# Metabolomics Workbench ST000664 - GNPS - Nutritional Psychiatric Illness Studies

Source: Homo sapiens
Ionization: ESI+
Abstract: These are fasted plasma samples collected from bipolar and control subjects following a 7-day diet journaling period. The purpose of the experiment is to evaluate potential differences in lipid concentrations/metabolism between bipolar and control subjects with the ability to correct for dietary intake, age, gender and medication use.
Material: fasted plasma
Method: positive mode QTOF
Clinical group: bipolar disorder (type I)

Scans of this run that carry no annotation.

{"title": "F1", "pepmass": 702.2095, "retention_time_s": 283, "mz": [702.2109, 667.1777, 651.1518, 463.1328, 445.1199, 429.0891, 371.1023, 355.0705, 341.0179, 315.0911, 297.0829, 281.0509, 266.9997, 223.0635, 207.0305], "RelativeIntensity": [999, 130, 22, 38, 385, 422, 573, 699, 319, 29, 89, 181, 150, 135, 53]}

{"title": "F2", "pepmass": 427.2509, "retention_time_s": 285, "mz": [427.2535, 366.9964, 344.9762, 329.1390, 265.0714, 263.0561, 261.0799, 247.0853, 247.0688, 233.0026, 232.9866, 195.0361, 194.9941, 180.9828, 180.9722, 179.0008, 178.9649, 164.9876, 59.0606], "RelativeIntensity": [999, 15, 44, 22, 17, 13, 30, 25, 81, 8, 24, 26, 38, 11, 7, 198, 7, 123, 8]}

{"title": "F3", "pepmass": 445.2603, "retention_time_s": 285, "mz": [445.2580, 428.3849, 427.3699, 427.3441, 427.2641, 427.2455, 340.9994, 338.9229, 280.9246, 277.0715, 247.0583, 178.9995, 164.9932, 59.0631, 57.0743], "RelativeIntensity": [200, 349, 274, 249, 441, 999, 44, 44, 40, 200, 76, 467, 93, 330, 36]}

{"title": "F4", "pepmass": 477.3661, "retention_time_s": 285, "mz": [477.3593, 417.1693, 315.1764, 59.0637], "RelativeIntensity": [912, 131, 76, 999]}

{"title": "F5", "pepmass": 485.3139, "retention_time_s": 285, "mz": [485.3166, 425.3334, 425.2960, 407.2894, 369.2668, 351.2575], "RelativeIntensity": [999, 47, 107, 35, 149, 969]}

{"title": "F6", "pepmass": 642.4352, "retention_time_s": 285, "mz": [642.4394, 625.4534, 625.4186, 625.3903, 625.3237, 624.3209, 607.4916, 606.4520, 569.2667, 568.2733, 568.2405, 513.1967, 512.1822, 511.1894, 400.0620, 225.0646, 119.0848], "RelativeIntensity": [83, 69, 150, 102, 999, 31, 152, 30, 118, 37, 59, 125, 87, 38, 58, 80, 64]}

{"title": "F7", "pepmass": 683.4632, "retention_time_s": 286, "mz": [643.2866, 624.4661, 624.4351, 624.4161, 623.3129, 622.3214, 622.2721, 567.2677, 567.2364, 566.2446, 511.2203, 511.1919, 510.1750, 500.4643, 500.4463, 454.1164, 453.1199, 146.9806], "RelativeIntensity": [131, 186, 276, 262, 999, 384, 43, 55, 173, 143, 52, 97, 149, 83, 206, 152, 37, 35]}

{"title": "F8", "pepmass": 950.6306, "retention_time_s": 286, "mz": [950.6357, 947.5928, 915.6125, 915.5784, 877.5765, 877.5428, 859.5530, 859.5237, 841.5353, 821.4752, 803.4727, 803.4413, 765.4194, 765.3597, 747.4141, 709.3583, 691.3517, 655.4227, 638.3254, 621.3074, 599.3535, 543.2975, 527.3049, 515.1982, 471.2352, 415.1777, 259.1707, 221.1178], "RelativeIntensity": [999, 11, 17, 10, 20, 36, 13, 20, 13, 142, 67, 15, 162, 14, 80, 197, 83, 30, 14, 66, 61, 54, 15, 13, 16, 12, 71, 14]}

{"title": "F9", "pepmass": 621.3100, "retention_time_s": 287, "mz": [621.3064, 565.2462, 509.1839, 453.1222, 433.1522, 397.0599, 335.1772, 297.1246, 279.1149, 271.2060, 241.0622, 223.0520, 215.1431], "RelativeIntensity": [999, 347, 542, 184, 53, 43, 117, 20, 118, 82, 18, 115, 36]}

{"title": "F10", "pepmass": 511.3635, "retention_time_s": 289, "mz": [511.3680, 455.1446, 455.1202, 409.3361, 409.3206, 399.1077, 391.3167, 390.9535, 381.3333, 307.2169, 293.2080, 279.1996, 265.1706, 224.0551, 223.0492, 223.0390, 221.1598, 219.1413, 179.1047, 177.1298, 177.0938, 165.0917, 163.0773, 151.0767, 149.0907, 115.0370, 85.0978, 71.0898], "RelativeIntensity": [452, 366, 366, 710, 999, 171, 509, 169, 323, 250, 147, 286, 279, 235, 128, 128, 298, 338, 153, 228, 152, 459, 237, 414, 140, 215, 237, 169]}

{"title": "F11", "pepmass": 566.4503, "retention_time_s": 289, "mz": [566.4495, 510.1875, 509.1874, 454.1266, 453.1369, 453.1189, 398.0687, 397.0634, 336.1812, 335.1813, 280.1183, 279.1135, 272.2023, 271.2071, 224.0555, 223.0531, 104.1085], "RelativeIntensity": [999, 766, 104, 171, 24, 39, 50, 25, 41, 31, 58, 83, 34, 23, 71, 139, 61]}

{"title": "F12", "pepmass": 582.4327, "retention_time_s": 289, "mz": [582.4271, 565.4070, 565.2429, 547.4075, 509.1838, 431.3377, 413.3240, 267.2662, 147.0638, 129.0550, 69.0367], "RelativeIntensity": [113, 997, 255, 83, 80, 999, 976, 112, 90, 153, 35]}
